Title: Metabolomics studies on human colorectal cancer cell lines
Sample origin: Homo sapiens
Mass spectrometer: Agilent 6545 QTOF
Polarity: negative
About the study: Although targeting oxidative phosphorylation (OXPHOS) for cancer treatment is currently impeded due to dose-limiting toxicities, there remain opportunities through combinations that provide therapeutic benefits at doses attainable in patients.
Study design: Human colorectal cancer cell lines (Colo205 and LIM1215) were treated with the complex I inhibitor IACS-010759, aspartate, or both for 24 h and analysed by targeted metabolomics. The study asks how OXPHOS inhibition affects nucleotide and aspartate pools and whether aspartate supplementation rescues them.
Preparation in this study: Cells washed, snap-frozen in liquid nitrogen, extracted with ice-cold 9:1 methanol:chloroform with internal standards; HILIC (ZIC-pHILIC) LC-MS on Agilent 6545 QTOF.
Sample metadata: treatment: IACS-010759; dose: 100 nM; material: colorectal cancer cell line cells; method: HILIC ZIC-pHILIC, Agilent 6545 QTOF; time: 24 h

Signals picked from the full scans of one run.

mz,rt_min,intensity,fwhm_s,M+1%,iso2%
391.094,5.83,2.5e3,80,-,-
342.026,5.86,5.0e3,95,-,-
281.003,5.88,2.8e3,54,-,-
373.105,5.88,2.1e3,26,-,-
344.041,5.90,3.7e3,76,-,-
471.966,5.92,2.8e3,13,-,-
818.584,5.92,2.2e3,5,-,-
94.005,5.92,2.1e3,112,-,-
379.932,5.94,2.3e3,66,-,-
252.034,5.95,9.1e3,74,-,-
544.990,5.95,2.8e3,3,-,-
253.018,5.96,3.1e3,57,-,-
295.003,5.96,2.2e3,29,-,-
171.066,6.00,3.9e3,50,-,-
818.583,6.05,2.8e3,5,-,-
354.074,6.07,2.4e3,63,-,-
764.554,6.07,2.3e3,4,-,-
471.966,6.08,3.2e3,5,-,-
251.031,6.08,2.4e3,12,-,-
61.003,6.08,2.1e3,43,-,-
444.996,6.10,3.2e3,4,-,-
98.956,6.13,2.2e3,28,-,-
208.025,6.14,2.3e3,61,-,-
544.991,6.15,2.9e3,5,-,-
251.030,6.16,2.1e3,21,-,-
120.053,6.20,6.0e3,20,-,-
76.981,6.21,2.6e3,64,-,-
247.457,6.22,4.4e3,15,-,-
326.030,6.23,3.2e3,137,-,-
716.552,6.24,2.5e3,20,-,-
416.112,6.25,4.5e3,39,-,-
297.171,6.25,2.7e3,13,-,-
347.104,6.26,2.4e3,49,-,-
444.994,6.29,3.7e3,7,-,-
111.013,6.29,2.1e3,8,-,-
603.989,6.31,2.6e3,5,-,-
394.998,6.32,3.8e3,14,-,-
436.087,6.33,5.7e3,98,-,-
471.966,6.33,3.5e3,3,-,-
242.961,6.33,2.2e3,23,-,-
250.979,6.34,3.1e3,17,-,-
832.603,6.34,2.2e3,82,-,-
331.000,6.35,2.8e3,22,-,-
108.997,6.35,2.7e3,68,-,-
250.975,6.36,3.0e3,6,-,-
138.019,6.36,2.3e3,57,-,-
562.899,6.39,2.2e3,11,-,-
764.552,6.39,2.2e3,3,-,-
189.031,6.40,3.1e3,75,-,-
233.039,6.40,2.5e3,55,-,-
342.047,6.42,2.3e3,27,-,-
262.988,6.43,2.1e3,93,-,-
258.940,6.47,2.3e3,76,-,-
560.900,6.48,3.7e3,5,-,-
76.981,6.48,2.3e3,34,-,-
98.956,6.48,2.2e3,5,-,-
433.067,6.49,2.4e3,30,-,-
60.993,6.50,3.7e3,93,-,-
434.123,6.50,3.1e3,12,-,-
717.526,6.50,2.4e3,93,-,-
793.570,6.50,2.3e3,4,-,-
416.111,6.51,4.4e3,9,-,-
764.558,6.52,2.2e3,8,-,-
352.098,6.54,7.9e3,9,-,-
498.979,6.54,2.9e3,7,-,-
251.030,6.54,2.2e3,19,-,-
342.046,6.54,2.1e3,17,-,-
544.991,6.56,3.4e3,17,-,-
61.003,6.56,2.2e3,26,-,-
297.172,6.58,3.0e3,16,-,-
120.053,6.59,5.3e3,18,-,-
112.015,6.59,2.3e3,26,-,-
764.544,6.59,2.2e3,14,-,-
115.934,6.61,2.4e3,32,-,-
141.924,6.62,3.6e3,103,-,-
233.037,6.62,2.7e3,10,-,-
98.956,6.62,2.3e3,16,-,-
373.103,6.65,2.4e3,13,-,-
364.893,6.66,2.3e3,44,-,-
297.153,6.68,6.3e3,52,-,-
283.283,6.68,5.9e3,76,-,-
250.979,6.68,2.9e3,18,-,-
132.923,6.69,3.9e3,64,-,-
199.006,6.69,2.7e3,47,-,-
127.040,6.69,2.2e3,20,-,-
255.252,6.71,5.6e3,70,-,-
284.267,6.71,2.7e3,49,-,-
998.015,6.71,2.3e3,68,-,-
603.986,6.72,3.0e3,7,-,-
746.510,6.72,2.5e3,80,-,-
297.174,6.75,3.0e3,9,-,-
256.236,6.75,2.5e3,47,-,-
379.932,6.75,2.2e3,51,-,-
716.551,6.76,2.6e3,14,-,-
233.039,6.77,2.2e3,8,-,-
480.969,6.78,2.4e3,67,-,-
255.087,6.78,2.4e3,72,-,-
108.020,6.79,3.7e3,40,-,-
250.976,6.79,3.4e3,11,-,-
419.079,6.80,2.2e3,88,-,-
326.187,6.82,3.3e3,79,-,-
132.938,6.83,2.7e3,37,-,-
94.005,6.84,3.6e3,34,-,-
380.999,6.84,2.2e3,26,-,-
111.000,6.87,3.5e3,85,-,-
434.123,6.87,3.4e3,12,-,-
100.961,6.87,2.4e3,9,-,-
494.994,6.88,4.4e3,13,-,-
293.197,6.88,3.8e3,16,-,-
604.849,6.88,2.6e3,62,-,-
742.569,6.88,2.1e3,5,-,-
90.010,6.89,9.1e3,97,-,-
416.111,6.89,5.8e3,8,-,-
233.039,6.91,2.4e3,19,-,-
135.985,6.92,5.8e3,42,-,-
297.172,6.92,3.4e3,17,-,-
469.944,6.92,3.2e3,442,-,-
346.934,6.92,2.1e3,26,-,-
394.998,6.93,4.7e3,30,-,-
250.980,6.93,3.3e3,11,-,-
329.114,6.93,2.6e3,118,-,-
994.936,6.93,2.5e3,94,-,-
173.046,6.93,2.4e3,13,-,-
581.959,6.94,2.6e3,458,-,-
130.993,6.95,7.0e3,45,-,-
339.221,6.97,4.2e3,74,-,-
544.991,6.98,4.3e3,9,-,-
380.976,7.00,4.9e3,68,-,-
96.009,7.00,2.5e3,12,-,-
281.003,7.01,4.6e3,82,-,-
394.975,7.02,1.0e4,663,-,-
716.550,7.02,2.3e3,11,-,-
231.004,7.03,6.3e3,59,-,-
163.988,7.03,4.0e3,29,-,-
312.171,7.03,3.9e3,63,-,-
1044.932,7.03,2.5e3,77,-,-
340.202,7.03,2.3e3,42,-,-
98.956,7.03,2.3e3,34,-,-
471.966,7.04,7.0e3,24,-,-
599.156,7.04,3.7e3,59,-,-
544.966,7.05,8.2e3,131,-,-
138.020,7.05,2.9e3,53,-,-
606.849,7.05,2.6e3,61,-,-
245.917,7.05,2.4e3,52,-,-
240.158,7.05,2.3e3,7,-,-
311.188,7.06,8.4e3,70,-,-
195.005,7.06,4.7e3,41,-,-
165.000,7.06,4.0e3,24,-,-
242.961,7.06,3.7e3,20,-,-
339.199,7.07,9.4e3,60,-,-
987.011,7.07,7.0e3,48,34,-
250.976,7.07,3.9e3,11,-,-
265.148,7.07,3.4e3,71,-,-
295.002,7.07,3.0e3,70,-,-
139.999,7.07,2.2e3,7,-,-
241.965,7.07,2.2e3,5,-,-
164.003,7.07,2.1e3,18,-,-
352.098,7.09,9.4e3,22,-,-
180.989,7.09,7.9e3,75,-,-
434.099,7.09,6.5e3,72,-,-
444.997,7.09,5.1e3,11,-,-
181.006,7.09,4.6e3,80,-,-
498.978,7.09,4.2e3,5,-,-
293.196,7.09,4.1e3,20,-,-
258.940,7.09,3.2e3,42,-,-
331.001,7.09,2.9e3,43,-,-
189.030,7.09,2.7e3,14,-,-
112.999,7.09,2.6e3,20,-,-
325.205,7.10,7.8e3,68,22,-
197.958,7.10,3.0e3,10,-,-
380.906,7.10,2.5e3,16,-,-
436.110,7.10,2.1e3,7,-,-
498.953,7.11,9.2e3,40,-,-
194.989,7.11,8.8e3,40,-,-
258.921,7.11,6.5e3,18,-,-
120.053,7.11,5.8e3,14,-,-
220.936,7.11,3.3e3,24,-,-
164.984,7.12,8.2e3,25,-,-
198.971,7.12,4.5e3,20,-,-
544.991,7.12,3.9e3,4,-,-
302.928,7.12,3.2e3,28,-,-
144.992,7.12,3.1e3,22,-,-
644.986,7.12,2.8e3,8,-,-
240.162,7.12,2.1e3,8,-,-
198.954,7.13,9.4e3,14,-,-
196.028,7.13,7.2e3,7,-,-
294.982,7.13,5.9e3,128,-,-
112.985,7.13,5.3e3,16,-,-
388.990,7.13,4.5e3,11,-,-
196.045,7.13,3.4e3,6,-,-
114.936,7.13,3.0e3,11,-,-
478.293,7.13,2.5e3,7,-,-
118.016,7.13,2.1e3,21,-,-
494.970,7.14,9.5e3,99,-,-
244.985,7.14,8.4e3,60,-,-
494.994,7.14,4.7e3,5,-,-
944.940,7.14,2.8e3,105,-,-
66.010,7.15,7.0e3,40,-,-
239.158,7.15,6.8e3,60,-,-
394.998,7.15,5.3e3,32,-,-
245.004,7.15,4.6e3,52,-,-
375.030,7.15,4.6e3,5,-,-
344.999,7.15,4.5e3,149,-,-
260.128,7.15,4.0e3,7,-,-
375.053,7.15,2.7e3,5,-,-
262.988,7.15,2.1e3,170,-,-
242.175,7.16,1.0e4,5,-,-
241.143,7.16,9.6e3,5,-,-
127.053,7.16,9.5e3,3,-,-
344.978,7.16,9.4e3,529,-,-
280.983,7.16,9.3e3,497,-,-
143.021,7.16,8.5e3,3,-,-
83.050,7.16,7.6e3,3,-,-
115.076,7.16,7.5e3,4,-,-
156.005,7.16,6.8e3,3,-,-
202.108,7.16,6.4e3,3,-,-
241.162,7.16,5.5e3,5,-,-
213.076,7.16,5.4e3,4,-,-
335.078,7.16,5.2e3,4,-,-
943.529,7.16,5.1e3,3,55,-
915.500,7.16,4.9e3,3,45,-
228.178,7.16,4.9e3,4,-,-
127.076,7.16,4.6e3,4,-,-
115.040,7.16,4.5e3,4,-,-
101.061,7.16,4.5e3,3,-,-
131.007,7.16,3.9e3,43,-,-
155.071,7.16,3.9e3,6,-,-
66.020,7.16,3.9e3,32,-,-
143.070,7.16,3.7e3,3,-,-
83.062,7.16,3.6e3,3,-,-
115.090,7.16,3.6e3,8,-,-
172.986,7.16,3.6e3,3,-,-
267.160,7.16,3.4e3,89,-,-
223.170,7.16,3.4e3,80,-,-
300.120,7.16,3.3e3,5,-,-
729.087,7.16,3.3e3,3,-,-
300.143,7.16,3.2e3,3,-,-
147.043,7.16,3.2e3,5,-,-
156.021,7.16,3.0e3,3,-,-
341.160,7.18,9.8e3,4,-,-
203.092,7.18,9.6e3,4,-,-
216.123,7.18,9.3e3,3,-,-
319.141,7.18,8.7e3,4,-,-
371.082,7.18,8.6e3,7,34,-
157.050,7.18,8.5e3,4,-,-
227.147,7.18,8.5e3,3,-,-
243.123,7.18,8.2e3,4,-,-
1030.352,7.18,8.1e3,4,48,-
178.066,7.18,7.8e3,3,-,-
367.103,7.18,7.7e3,5,-,-
121.042,7.18,7.4e3,3,-,-
333.153,7.18,7.4e3,3,-,-
220.064,7.18,6.9e3,3,-,-
258.172,7.18,6.5e3,3,-,-
201.077,7.18,6.4e3,4,-,-
185.046,7.18,6.4e3,4,-,-
229.107,7.18,6.3e3,5,-,-
289.150,7.18,6.2e3,3,-,-
217.107,7.18,6.1e3,5,-,-
173.081,7.18,6.1e3,5,-,-
402.213,7.18,6.0e3,4,-,-
143.035,7.18,6.0e3,4,-,-
173.117,7.18,5.9e3,3,-,-
341.182,7.18,5.9e3,3,-,-
246.134,7.18,5.8e3,4,-,-
230.139,7.18,5.7e3,3,-,-
245.102,7.18,5.7e3,3,-,-
233.102,7.18,5.7e3,4,-,-
203.110,7.18,5.7e3,3,-,-
199.061,7.18,5.6e3,4,-,-
171.081,7.18,5.5e3,4,-,-
215.093,7.18,5.5e3,5,-,-
157.012,7.18,5.5e3,3,-,-
125.004,7.18,5.3e3,3,-,-
305.124,7.18,5.1e3,4,-,-
257.172,7.18,5.1e3,3,-,-
203.056,7.18,5.1e3,3,-,-
99.009,7.18,5.0e3,3,-,-
185.080,7.18,5.0e3,5,-,-
231.087,7.18,5.0e3,5,-,-
141.056,7.18,4.9e3,3,-,-
217.072,7.18,4.6e3,3,-,-
287.149,7.18,4.5e3,4,-,-
444.995,7.18,4.5e3,10,-,-
344.208,7.18,4.5e3,4,-,-
183.066,7.18,4.4e3,4,-,-
273.133,7.18,4.4e3,5,-,-
157.065,7.18,4.3e3,5,-,-
242.194,7.18,4.3e3,5,-,-
261.133,7.18,4.3e3,5,-,-
301.164,7.18,4.3e3,3,-,-
367.125,7.18,4.2e3,4,-,-
189.113,7.18,4.2e3,3,-,-
148.044,7.18,4.1e3,3,-,-
113.061,7.18,4.0e3,5,-,-
159.102,7.18,4.0e3,3,-,-
290.990,7.18,3.9e3,3,-,-
219.087,7.18,3.8e3,3,-,-
514.673,7.18,3.8e3,5,-,-
260.149,7.18,3.8e3,5,-,-
205.107,7.18,3.7e3,3,-,-
285.133,7.18,3.6e3,3,-,-
117.055,7.18,3.5e3,3,-,-
374.181,7.18,3.5e3,4,-,-
125.060,7.18,3.5e3,3,-,-
142.052,7.18,3.5e3,3,-,-
345.154,7.18,3.4e3,3,-,-
359.170,7.18,3.4e3,3,-,-
233.121,7.18,3.2e3,3,-,-
175.096,7.18,3.2e3,3,-,-
175.007,7.18,3.2e3,3,-,-
242.142,7.18,3.2e3,3,-,-
235.169,7.18,3.1e3,3,-,-
360.201,7.18,3.1e3,3,-,-
269.139,7.18,3.1e3,6,-,-
315.179,7.18,3.1e3,3,-,-
301.126,7.18,3.1e3,3,-,-
230.158,7.18,3.0e3,3,-,-
99.045,7.18,3.0e3,22,-,-
257.101,7.18,3.0e3,3,-,-
199.097,7.18,2.9e3,6,-,-
315.144,7.18,2.9e3,3,-,-
169.050,7.18,2.9e3,4,-,-
1052.334,7.18,2.9e3,7,-,-
267.089,7.18,2.9e3,3,-,-
89.025,7.18,2.8e3,3,-,-
223.107,7.18,2.7e3,3,-,-
416.228,7.18,2.6e3,3,-,-
995.466,7.18,2.6e3,4,-,-
215.056,7.18,2.5e3,3,-,-
383.169,7.18,2.5e3,3,-,-
271.153,7.18,2.5e3,3,-,-
1023.497,7.18,2.5e3,4,-,-
283.155,7.18,2.1e3,3,-,-
189.076,7.19,9.6e3,4,-,-
388.198,7.19,8.7e3,4,34,-
251.115,7.19,8.7e3,3,-,-
189.094,7.19,6.7e3,3,-,-
129.069,7.19,6.3e3,5,-,-
158.082,7.19,6.2e3,3,-,-
388.221,7.19,5.0e3,3,-,-
259.118,7.19,4.8e3,5,-,-
1002.320,7.19,4.8e3,5,47,-
87.008,7.19,4.0e3,16,-,-
275.110,7.19,4.0e3,4,-,-
96.960,7.19,4.0e3,3,-,-
229.069,7.19,4.0e3,4,-,-
217.125,7.19,3.6e3,5,-,-
331.139,7.19,3.5e3,4,-,-
247.117,7.19,3.3e3,4,-,-
337.093,7.19,3.1e3,3,-,-
316.178,7.19,3.0e3,3,-,-
182.013,7.19,3.0e3,3,-,-
253.072,7.19,2.9e3,3,-,-
179.050,7.19,2.8e3,3,-,-
271.079,7.19,2.8e3,3,-,-
189.039,7.19,2.8e3,5,-,-
255.122,7.19,2.6e3,3,-,-
79.958,7.19,2.5e3,10,-,-
99.021,7.19,2.5e3,3,-,-
356.206,7.19,2.4e3,4,-,-
342.190,7.19,2.4e3,3,-,-
149.995,7.19,2.3e3,33,-,-
350.163,7.20,2.1e3,5,-,-
331.001,7.27,2.1e3,3,-,-
120.053,7.29,5.2e3,8,-,-
81.046,7.30,2.1e3,7,-,-
164.999,7.31,2.1e3,5,-,-
603.987,7.32,2.7e3,11,-,-
171.041,7.32,2.3e3,15,-,-
379.932,7.37,2.2e3,40,-,-
217.083,7.38,2.2e3,17,-,-
189.032,7.43,2.1e3,19,-,-
250.979,7.46,2.4e3,8,-,-
331.001,7.46,2.4e3,32,-,-
436.110,7.47,3.4e3,16,-,-
96.978,7.47,2.3e3,42,-,-
416.111,7.49,4.5e3,14,-,-
434.122,7.49,3.0e3,9,-,-
242.961,7.51,2.3e3,26,-,-
444.995,7.53,3.3e3,5,-,-
339.220,7.53,2.7e3,50,-,-
344.062,7.54,2.1e3,14,-,-
302.927,7.55,2.2e3,131,-,-
250.977,7.56,3.1e3,14,-,-
189.035,7.57,3.0e3,24,-,-
220.936,7.58,3.2e3,39,-,-
191.099,7.58,3.0e3,28,-,-
544.991,7.58,2.9e3,4,-,-
137.035,7.60,4.0e3,22,-,-
391.093,7.63,2.6e3,31,-,-
198.971,7.63,2.4e3,56,-,-
80.965,7.64,5.4e3,19,-,-
80.977,7.64,2.5e3,23,-,-
188.035,7.65,6.4e3,74,-,-
281.002,7.66,3.5e3,14,-,-
177.038,7.69,3.8e3,22,-,-
112.028,7.69,2.9e3,53,-,-
347.103,7.69,2.4e3,29,-,-
352.098,7.72,6.7e3,23,-,-
